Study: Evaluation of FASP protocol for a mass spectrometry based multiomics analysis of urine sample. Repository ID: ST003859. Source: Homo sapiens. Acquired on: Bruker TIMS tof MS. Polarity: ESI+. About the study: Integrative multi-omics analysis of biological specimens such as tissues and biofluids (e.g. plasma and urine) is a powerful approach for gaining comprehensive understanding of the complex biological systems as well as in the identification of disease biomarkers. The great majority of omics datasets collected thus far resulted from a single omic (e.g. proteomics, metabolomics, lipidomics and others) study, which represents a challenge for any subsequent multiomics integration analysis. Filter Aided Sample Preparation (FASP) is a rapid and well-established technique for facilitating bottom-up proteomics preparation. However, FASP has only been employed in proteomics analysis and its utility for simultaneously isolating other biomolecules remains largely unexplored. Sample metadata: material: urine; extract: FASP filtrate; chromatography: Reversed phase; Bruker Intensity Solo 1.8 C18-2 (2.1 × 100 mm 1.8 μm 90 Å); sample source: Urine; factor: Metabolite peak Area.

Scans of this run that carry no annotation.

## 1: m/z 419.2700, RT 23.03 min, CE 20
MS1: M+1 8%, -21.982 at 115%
m/z;norm. int.
419.2696;1000
417.1970;489
411.7985;98
405.7734;98
360.9850;98
345.3814;457
331.2245;217
319.9781;283
293.9282;402
269.7846;98
228.2475;98
209.8536;98
132.0902;109
46.0163;98

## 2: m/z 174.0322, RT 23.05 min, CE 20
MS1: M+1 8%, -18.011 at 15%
m/z;norm. int.
172.0051;243
157.8152;243
67.0537;1000
41.9399;243

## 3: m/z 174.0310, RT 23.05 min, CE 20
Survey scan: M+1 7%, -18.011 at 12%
m/z;norm. int.
131.1669;900
127.8348;900
99.0823;900
77.9258;900
63.0387;1000

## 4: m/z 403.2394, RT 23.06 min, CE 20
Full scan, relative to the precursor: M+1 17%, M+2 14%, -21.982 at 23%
m/z;norm. int.
403.2377;1000
385.1774;54
361.0387;54
346.7554;54
312.2925;222
312.1375;54
234.0252;54
193.9226;234
190.0853;54

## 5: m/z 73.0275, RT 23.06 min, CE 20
m/z;norm. int.
48.3295;1000
43.2901;1000

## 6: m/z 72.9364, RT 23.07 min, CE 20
m/z;norm. int.
68.5684;127
55.9568;549
55.9403;1000
55.9332;366
51.7840;127

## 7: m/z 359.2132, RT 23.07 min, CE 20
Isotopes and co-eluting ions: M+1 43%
m/z;norm. int.
359.2097;1000
352.7192;196
350.8387;413
310.1856;196
293.1314;196
227.9455;543
205.9801;761
176.8081;196
172.9012;674
150.0489;196
149.9935;609
124.9213;196
124.1040;196
71.0105;196
47.9816;196
44.9816;196

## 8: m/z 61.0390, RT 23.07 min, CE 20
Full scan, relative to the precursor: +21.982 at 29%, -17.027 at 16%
m/z;norm. int.
53.9922;1000

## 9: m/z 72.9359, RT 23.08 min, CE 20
m/z;norm. int.
65.2161;46
59.7290;46
55.9331;1000
54.5968;46
51.0245;46
46.2127;46

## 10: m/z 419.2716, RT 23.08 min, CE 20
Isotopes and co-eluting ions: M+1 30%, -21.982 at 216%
m/z;norm. int.
419.2760;1000
372.3429;130
358.8381;551
353.9719;130
333.2368;855
326.9166;319
302.8169;406
245.0193;130
236.1120;130
202.9438;565
200.1439;130
149.0279;522
139.0474;130
93.8679;130
51.9379;898

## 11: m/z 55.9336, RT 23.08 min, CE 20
m/z;norm. int.
55.9339;1000
42.9640;32
42.3972;32
41.9481;32
41.9013;32
40.8398;32

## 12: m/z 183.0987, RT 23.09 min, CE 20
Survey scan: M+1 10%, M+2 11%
m/z;norm. int.
113.9613;1000
96.9320;164
79.9422;164
65.9339;164
53.0378;873
45.9289;164

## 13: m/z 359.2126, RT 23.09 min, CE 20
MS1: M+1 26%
m/z;norm. int.
320.7543;225
278.9227;825
256.8901;225
248.9715;225
152.9026;1000
149.9274;925
146.8299;225
117.1378;225
112.1001;225

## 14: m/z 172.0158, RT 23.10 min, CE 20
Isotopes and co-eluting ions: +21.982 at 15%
m/z;norm. int.
143.1923;231
136.7440;231
136.4611;231
131.3434;256
122.2358;231
111.9936;231
110.0989;231
85.7669;231
72.3973;231
71.9526;1000
56.2536;231
49.8103;231

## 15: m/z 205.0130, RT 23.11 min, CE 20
m/z;norm. int.
166.9436;642
150.9769;1000
96.0797;170
63.0224;981
58.9951;566

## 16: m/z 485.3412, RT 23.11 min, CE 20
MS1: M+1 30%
m/z;norm. int.
424.8827;531
368.3081;184
360.2084;633
348.2526;184
317.2404;592
311.1631;510
291.2289;1000
274.0142;184
253.1703;184
252.9647;551
247.2041;633
227.1253;816
217.9794;184
186.8999;531
182.1266;184
173.9524;184
69.0691;877
45.0364;755

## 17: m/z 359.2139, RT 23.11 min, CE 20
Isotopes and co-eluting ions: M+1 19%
m/z;norm. int.
359.2186;703
346.3253;243
322.8689;243
322.1746;243
301.1289;243
301.0696;1000
277.7997;243
220.9785;243
220.8476;243
185.0185;243
145.0475;973
136.0648;243
43.0177;811

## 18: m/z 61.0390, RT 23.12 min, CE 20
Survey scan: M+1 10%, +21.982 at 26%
m/z;norm. int.
53.4761;250
44.3106;250
44.0120;1000

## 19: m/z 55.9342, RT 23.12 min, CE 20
m/z;norm. int.
55.9360;1000
54.2744;177
46.6239;177

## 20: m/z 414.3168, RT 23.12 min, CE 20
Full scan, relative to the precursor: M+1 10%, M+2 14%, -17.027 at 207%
m/z;norm. int.
332.9783;114
328.1318;114
312.8405;342
311.6877;114
292.8069;215
271.1490;1000
266.0979;114
260.8019;114
260.2666;114
228.1259;583
165.0805;734
149.8276;114
145.0849;430
130.9998;734
118.0739;481
111.9537;114
107.0813;152
45.0325;810

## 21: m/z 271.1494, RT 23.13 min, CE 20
m/z;norm. int.
229.1917;597
214.7958;158
213.9834;158
197.0872;158
184.9228;474
165.7998;158
143.0870;158
139.8938;158
120.9512;579
112.9137;158
104.9137;158
94.9828;158
89.9040;1000
67.0542;965
43.0299;158
40.9682;631

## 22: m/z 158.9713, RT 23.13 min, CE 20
m/z;norm. int.
154.8440;71
148.9554;79
139.8901;71
131.0248;71
57.9423;357
56.9417;1000
55.9337;262
50.0170;421

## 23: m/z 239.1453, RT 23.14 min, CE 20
m/z;norm. int.
195.2381;23
185.2409;23
163.9775;159
149.8141;23
147.6118;26
142.0998;23
123.0434;23
110.3101;23
77.6126;23
73.9458;110
73.0284;204
73.0077;31
57.6103;23
55.9453;110
51.4453;23
47.0111;23
45.0421;277
45.0330;1000

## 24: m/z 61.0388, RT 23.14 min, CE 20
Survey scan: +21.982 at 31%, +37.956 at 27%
m/z;norm. int.
47.9620;1000

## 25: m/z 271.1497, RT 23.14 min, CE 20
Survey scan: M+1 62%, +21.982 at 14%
m/z;norm. int.
227.8535;148
186.9301;656
156.9545;312
84.9103;148
74.9546;639
71.9511;623
51.0255;721
43.0545;1000

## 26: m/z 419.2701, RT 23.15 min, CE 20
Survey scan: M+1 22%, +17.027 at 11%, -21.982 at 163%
m/z;norm. int.
419.2737;552
407.6689;155
383.4673;155
359.2278;345
347.2092;155
342.8236;689
299.1249;155
245.1768;155
168.0582;1000
145.0679;155
114.9585;604
72.8876;155
69.0314;879

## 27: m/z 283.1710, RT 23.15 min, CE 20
m/z;norm. int.
247.2088;79
239.1460;190
162.9209;294
122.9683;405
120.0234;71
115.6558;71
108.8228;71
94.4810;71
88.4483;71
73.0273;508
71.0835;254
70.6658;95
61.0373;460
57.3433;71
57.0697;635
54.7827;71
45.0329;1000
40.8077;71

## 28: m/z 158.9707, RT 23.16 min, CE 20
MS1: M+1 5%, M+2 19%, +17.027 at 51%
m/z;norm. int.
144.8824;43
130.9762;164
115.1155;43
72.9356;290
70.9630;184
70.9564;164
70.9059;43
68.9620;43
56.9410;1000

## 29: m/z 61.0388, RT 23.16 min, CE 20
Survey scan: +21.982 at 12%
m/z;norm. int.
56.6232;1000

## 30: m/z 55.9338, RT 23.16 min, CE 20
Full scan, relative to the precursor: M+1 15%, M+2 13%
m/z;norm. int.
55.9335;1000

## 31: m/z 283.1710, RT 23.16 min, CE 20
m/z;norm. int.
240.2602;200
239.1496;112
162.9585;225
134.0922;146
121.1018;175
86.7626;46
75.2411;38
71.0848;250
67.6345;38
67.0551;117
58.4916;38
56.1458;54
56.0416;42
55.0551;142
48.5757;38
45.0325;1000
43.0530;458
41.0380;254

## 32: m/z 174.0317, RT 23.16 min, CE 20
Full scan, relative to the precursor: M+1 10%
m/z;norm. int.
158.0641;155
145.0751;517
143.9795;155
138.1112;155
93.9928;155
77.9675;155
62.9999;931
55.9336;1000

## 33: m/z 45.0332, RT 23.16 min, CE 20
m/z;norm. int.
42.9784;1000

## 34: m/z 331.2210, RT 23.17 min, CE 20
m/z;norm. int.
331.2218;1000
269.9935;271
230.9595;171
228.9817;224
209.9395;218
179.9187;194
177.9113;194
168.9207;259
166.9305;300
165.8993;329
153.0632;241
147.9537;141
130.9760;459
120.9499;147
119.0838;265
114.9583;212
61.0394;353
57.0709;583

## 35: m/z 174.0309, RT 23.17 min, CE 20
m/z;norm. int.
140.9293;1000
138.5992;1000
117.7612;1000
114.8998;1000
114.4151;1000
105.4182;1000
103.4314;1000
91.7752;1000
81.9985;1000
47.4171;1000
43.1290;1000

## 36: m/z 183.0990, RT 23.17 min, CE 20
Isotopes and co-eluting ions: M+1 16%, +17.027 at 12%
m/z;norm. int.
159.8158;173
153.1315;173
115.0481;173
84.9653;173
60.9949;1000
40.9685;173

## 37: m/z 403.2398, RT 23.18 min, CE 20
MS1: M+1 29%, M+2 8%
m/z;norm. int.
403.2439;839
383.0273;161
374.2013;161
370.3379;161
357.9336;161
330.8424;518
315.0767;161
277.9070;1000
140.9629;161
116.9440;161

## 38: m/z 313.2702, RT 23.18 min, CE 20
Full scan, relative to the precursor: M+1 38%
m/z;norm. int.
313.2664;1000
266.9158;857
207.9406;612
188.2176;184
184.9414;735
149.9757;755
132.9388;694
105.1424;184
104.1231;184
93.9075;184
40.9605;877

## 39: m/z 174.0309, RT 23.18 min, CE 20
m/z;norm. int.
163.6796;170
143.2224;170
102.5287;170
83.3878;170
41.0378;1000

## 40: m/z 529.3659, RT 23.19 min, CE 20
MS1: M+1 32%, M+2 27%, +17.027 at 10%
m/z;norm. int.
449.4674;87
441.3147;346
380.8461;442
354.8004;87
347.3556;87
335.2543;221
329.9165;87
245.0193;87
241.9928;87
163.1093;385
136.1822;87
91.9605;87
74.8761;87
43.0536;1000

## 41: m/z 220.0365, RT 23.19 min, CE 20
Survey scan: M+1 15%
m/z;norm. int.
153.0965;102
152.0210;102
151.0171;341
144.9547;295
143.0155;102
136.9577;239
119.8444;102
118.9565;580
116.9741;523
114.9821;318
114.9568;386
103.0545;102
100.9893;466
72.9346;545
56.9424;852
55.9335;375
43.0536;1000
41.0477;523

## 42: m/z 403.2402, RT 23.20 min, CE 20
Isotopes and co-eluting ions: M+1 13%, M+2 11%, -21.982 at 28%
m/z;norm. int.
403.2389;895
363.9474;237
329.9565;237
306.9003;237
303.2054;237
267.8755;1000
237.1904;237
204.9261;237
193.2272;237
118.9890;237

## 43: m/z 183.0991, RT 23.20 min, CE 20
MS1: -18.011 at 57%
m/z;norm. int.
175.9356;1000
150.1972;1000
141.1346;1000
55.0530;1000

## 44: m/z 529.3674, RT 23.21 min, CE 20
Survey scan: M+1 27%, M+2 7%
m/z;norm. int.
426.9709;135
403.2290;351
401.9673;122
357.9014;473
341.1094;122
335.2541;419
315.1771;1000
311.9597;122
266.1261;122
266.0133;122
210.1175;622
205.1040;162
177.1092;378
164.1158;500
148.0093;122
144.0889;122

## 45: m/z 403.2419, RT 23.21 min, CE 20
m/z;norm. int.
403.2463;1000
353.8808;556
315.3837;984
312.2959;603
308.7479;143
302.8439;397
280.7520;143
272.9953;143
251.2782;143
227.1608;841
225.8082;143
177.1385;143
169.1314;143
166.8701;143
119.8994;143
99.0604;143
69.0873;143
42.0357;143

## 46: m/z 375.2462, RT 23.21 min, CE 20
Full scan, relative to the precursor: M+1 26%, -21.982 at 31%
m/z;norm. int.
375.2430;1000
329.6739;47
282.8046;47
280.8942;47
268.8969;225
225.0484;47
210.0289;47
145.8906;47
131.9574;58
121.8590;47
83.0204;225
42.9310;47

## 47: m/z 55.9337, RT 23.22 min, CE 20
m/z;norm. int.
55.9332;1000
55.3145;79

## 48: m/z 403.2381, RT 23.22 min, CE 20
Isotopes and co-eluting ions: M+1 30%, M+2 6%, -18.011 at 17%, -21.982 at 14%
m/z;norm. int.
403.2424;1000
361.9412;123
345.1742;438
333.9366;589
301.3035;123
286.2564;123
243.0551;123
152.1024;123
139.9105;123
95.0318;123
43.0166;849

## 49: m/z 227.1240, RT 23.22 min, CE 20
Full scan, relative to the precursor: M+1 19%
m/z;norm. int.
167.8909;219
115.8418;219
78.9587;219
45.0331;1000
40.9544;219

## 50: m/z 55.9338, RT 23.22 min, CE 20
m/z;norm. int.
55.9333;1000

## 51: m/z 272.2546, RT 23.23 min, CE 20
m/z;norm. int.
196.9612;741
180.9833;944
169.9419;315
169.9310;704
122.0013;167
57.9256;167
43.0576;1000

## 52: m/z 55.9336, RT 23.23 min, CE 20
m/z;norm. int.
55.9343;1000
51.4565;67
41.3739;67

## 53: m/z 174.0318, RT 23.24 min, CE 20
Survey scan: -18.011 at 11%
m/z;norm. int.
164.1807;290
138.0632;290
77.0390;1000
69.0847;290

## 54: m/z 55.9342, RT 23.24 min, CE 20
m/z;norm. int.
55.9335;1000
40.9524;188

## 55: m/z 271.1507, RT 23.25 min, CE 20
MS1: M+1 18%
m/z;norm. int.
254.2433;947
218.1957;280
200.1617;120
165.9536;120
151.9392;320
150.9322;413
123.9464;773
120.9517;894
116.0753;120
100.0734;360
45.0329;1000

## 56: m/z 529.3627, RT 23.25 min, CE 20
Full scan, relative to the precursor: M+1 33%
m/z;norm. int.
322.8689;300
310.8060;300
265.8954;300
255.1649;300
242.0808;333
231.8950;300
228.0053;300
227.7728;300
221.1422;1000
216.0784;300
190.9183;300
180.8224;300
149.0782;300
122.0656;533
119.0919;300
113.0440;300
71.9699;300
53.9668;300

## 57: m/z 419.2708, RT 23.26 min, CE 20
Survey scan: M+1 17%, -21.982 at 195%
m/z;norm. int.
419.2762;1000
412.0696;273
387.6614;273
382.3785;273
335.2766;273
279.8731;273
272.7668;273
243.9737;333
160.9686;667
69.9075;273
64.0624;303
61.0284;273

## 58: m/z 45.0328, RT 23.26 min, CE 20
m/z;norm. int.
44.0504;1000

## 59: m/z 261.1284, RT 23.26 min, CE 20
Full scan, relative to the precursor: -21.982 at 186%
m/z;norm. int.
261.1259;939
258.2598;184
125.9916;184
120.9569;612
99.1324;184
56.9651;1000
51.9391;959
47.0369;184
41.9399;184
40.9616;694

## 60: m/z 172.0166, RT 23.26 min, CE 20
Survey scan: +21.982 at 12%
m/z;norm. int.
168.3474;209
160.4044;209
159.7045;209
142.7751;209
117.8841;209
105.2327;209
102.6688;209
101.5000;209
91.2460;209
74.1516;209
73.5223;209
69.4182;209
53.9299;209
53.0367;1000
51.3754;209
44.8415;209

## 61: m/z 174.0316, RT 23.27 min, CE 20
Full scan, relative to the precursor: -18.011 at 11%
m/z;norm. int.
168.4779;1000
160.4642;1000
146.3276;1000
143.5838;1000
135.2447;1000
128.8730;1000
99.3328;1000
99.3171;1000
86.9265;1000
83.5112;1000
79.7091;1000
77.7054;1000
69.1291;1000
69.1148;1000
56.4707;1000
49.8836;1000

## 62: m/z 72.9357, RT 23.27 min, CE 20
m/z;norm. int.
72.9386;310
58.4243;63
57.3933;63
56.9349;282
55.9334;1000
51.9266;63
51.1593;63
40.5591;63

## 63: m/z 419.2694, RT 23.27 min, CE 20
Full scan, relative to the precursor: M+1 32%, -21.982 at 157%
m/z;norm. int.
419.2679;1000
342.8010;114
340.8194;671
319.7136;114
300.2622;114
287.0974;114
278.9016;468
205.8451;114
196.9566;405
174.1390;114
161.9604;620
147.0624;114
105.1037;114
92.0087;114
91.1019;114
79.9787;114
65.9505;114
42.9125;114

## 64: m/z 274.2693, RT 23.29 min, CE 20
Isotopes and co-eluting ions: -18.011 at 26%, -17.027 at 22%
m/z;norm. int.
274.2722;750
251.7369;141
222.0264;141
204.0137;141
203.0674;141
153.0965;141
65.9569;141
57.0689;1000
56.9892;141

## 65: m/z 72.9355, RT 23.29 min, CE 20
m/z;norm. int.
70.8649;83
55.9688;266
55.9328;1000
53.9381;339
47.1405;83

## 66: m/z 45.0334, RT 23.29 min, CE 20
m/z;norm. int.
41.1699;1000

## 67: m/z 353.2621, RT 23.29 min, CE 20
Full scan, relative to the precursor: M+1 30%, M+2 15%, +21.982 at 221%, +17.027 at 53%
m/z;norm. int.
353.2650;200
318.0769;480
314.3461;90
291.9170;360
267.9040;260
257.9893;310
256.7289;90
247.8598;200
239.0579;90
214.7819;90
200.8651;380
172.8695;200
170.9678;90
126.8770;90
81.0306;530
73.0278;1000
71.0889;520

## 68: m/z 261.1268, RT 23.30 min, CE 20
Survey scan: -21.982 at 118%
m/z;norm. int.
261.1259;1000
258.9346;143
231.0394;556
158.0703;667
124.1215;143
117.9327;190
52.9385;397
43.0185;952

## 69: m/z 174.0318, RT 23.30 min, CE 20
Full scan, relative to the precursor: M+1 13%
m/z;norm. int.
165.1488;161
160.6673;161
155.5959;161
105.5942;161
78.9975;1000
55.9337;625
43.8514;161

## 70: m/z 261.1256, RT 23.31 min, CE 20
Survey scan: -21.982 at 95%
m/z;norm. int.
261.1289;897
235.8833;590
234.0465;744
217.7892;231
163.8103;231
149.9587;795
137.1306;820
128.9803;795
128.9234;1000

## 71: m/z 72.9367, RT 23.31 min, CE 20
m/z;norm. int.
52.6814;1000
47.8771;1000

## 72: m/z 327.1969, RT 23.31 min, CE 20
m/z;norm. int.
285.8337;204
284.1648;59
223.1119;250
191.9210;342
181.0253;59
177.9904;237
168.9228;191
156.0221;243
134.8757;59
132.9005;191
128.0624;59
98.9870;362
63.9605;59
61.0353;72
55.9325;257
45.0330;1000

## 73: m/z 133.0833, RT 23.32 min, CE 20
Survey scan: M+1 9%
m/z;norm. int.
101.4525;419
91.2910;209
80.1953;209
77.4769;209
74.6831;209
53.9427;1000
48.2673;209
47.3090;209
45.3026;209
44.8300;209
44.5190;209
42.7993;209

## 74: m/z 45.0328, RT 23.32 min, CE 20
m/z;norm. int.
43.9835;1000
